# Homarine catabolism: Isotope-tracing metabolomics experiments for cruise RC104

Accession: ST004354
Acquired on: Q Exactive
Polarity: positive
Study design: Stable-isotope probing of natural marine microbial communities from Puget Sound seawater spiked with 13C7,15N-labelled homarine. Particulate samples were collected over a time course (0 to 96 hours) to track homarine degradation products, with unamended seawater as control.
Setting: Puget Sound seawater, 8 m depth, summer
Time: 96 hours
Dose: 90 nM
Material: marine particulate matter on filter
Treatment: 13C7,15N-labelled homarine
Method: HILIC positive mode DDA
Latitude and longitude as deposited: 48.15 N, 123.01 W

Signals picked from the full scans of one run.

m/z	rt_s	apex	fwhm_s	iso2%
83.0560	21	2.1e4	11	-
195.1224	23	9.1e3	11	-
195.1228	30	8.1e3	14	-
83.0559	34	2.5e4	8	-
83.0560	45	2.3e4	18	-
195.1227	48	8.4e3	14	-
165.0677	66	1.9e4	52	-
195.1227	68	9.1e3	18	-
94.5472	71	9.6e3	42	-
257.1849	73	8.9e3	6	-
300.1984	74	1.3e4	12	-
256.8502	74	1.1e4	10	-
640.3171	75	4.3e4	21	-
622.3066	75	2.0e4	23	-
384.7717	77	1.2e4	10	-
573.2515	77	9.1e3	14	-
334.2017	77	8.3e3	18	-
311.1260	79	1.4e4	15	-
473.2643	79	7.7e3	13	-
460.2686	80	3.3e4	21	-
500.3788	80	2.5e4	30	-
440.3214	80	1.2e4	24	-
293.1904	80	1.2e4	20	-
558.4208	80	1.0e4	17	-
344.1700	80	9.3e3	9	-
784.3953	80	8.0e3	12	-
432.2376	81	5.1e4	30	-
442.3370	81	4.1e4	34	-
243.6843	81	2.1e4	31	-
415.2107	81	2.0e4	30	-
586.2702	81	1.9e4	19	-
464.2123	81	1.8e4	24	-
742.3853	81	1.1e4	21	-
522.2939	81	1.1e4	18	-
362.2685	81	8.6e3	9	-
366.2483	81	7.7e3	10	-
334.2373	84	2.5e4	21	-
596.3273	84	1.9e4	28	-
422.2895	84	1.4e4	17	-
366.2635	84	1.1e4	12	-
420.2741	84	1.1e4	12	-
378.2633	86	6.6e4	18	-
376.2478	86	1.9e4	22	-
336.2528	86	1.9e4	16	-
443.3403	86	1.2e4	15	-
406.2220	86	9.3e3	13	-
380.2790	88	6.4e4	19	42
308.2215	88	5.9e4	27	-
452.2485	88	3.2e4	39	-
310.2372	88	2.4e4	15	-
385.2983	88	2.3e4	25	-
338.2167	88	2.2e4	22	-
642.3335	88	1.1e4	18	-
670.3642	88	9.9e3	19	-
624.3584	88	7.7e3	15	-
524.2698	89	3.4e4	37	-
396.2949	89	1.9e4	31	-
357.2033	89	1.3e4	17	-
410.2895	89	1.1e4	15	-
354.2633	91	5.8e4	21	-
338.1440	91	4.8e4	13	-
287.1637	91	4.5e4	30	-
247.1688	91	4.4e4	24	-
350.2320	91	4.1e4	19	-
290.1826	91	2.3e4	40	-
436.2172	91	2.1e4	42	-
249.1845	91	1.8e4	21	-
358.2691	91	1.2e4	10	-
275.2770	91	9.5e3	11	-
330.2633	92	5.3e4	18	-
412.3051	92	4.0e4	22	-
424.3050	92	3.9e4	22	-
324.2012	92	3.6e4	30	-
267.1951	92	3.1e4	24	-
392.2425	92	2.6e4	21	-
338.2531	92	1.7e4	30	-
340.2477	92	1.4e4	19	-
404.2271	92	1.3e4	10	-
359.2211	92	1.0e4	18	-
682.3643	92	8.3e3	16	-
366.2269	93	4.6e4	31	-
552.3008	93	2.8e4	33	-
303.1561	93	2.2e4	16	-
367.2684	93	2.1e4	28	-
401.2291	93	1.4e4	10	-
327.2564	93	1.4e4	13	-
364.2323	93	1.2e4	10	-
668.3482	93	1.0e4	18	-
384.2738	95	5.8e4	25	-
302.2321	95	5.1e4	18	-
408.2376	95	2.7e4	31	-
373.1981	95	2.4e4	21	-
398.2531	95	2.1e4	28	-
283.1536	95	1.6e4	27	-
266.1957	95	1.3e4	10	-
325.2151	95	1.1e4	10	-
300.2164	96	6.7e4	21	-
304.1749	96	6.3e4	28	-
307.1899	96	5.4e4	40	-
271.1688	96	5.0e4	41	-
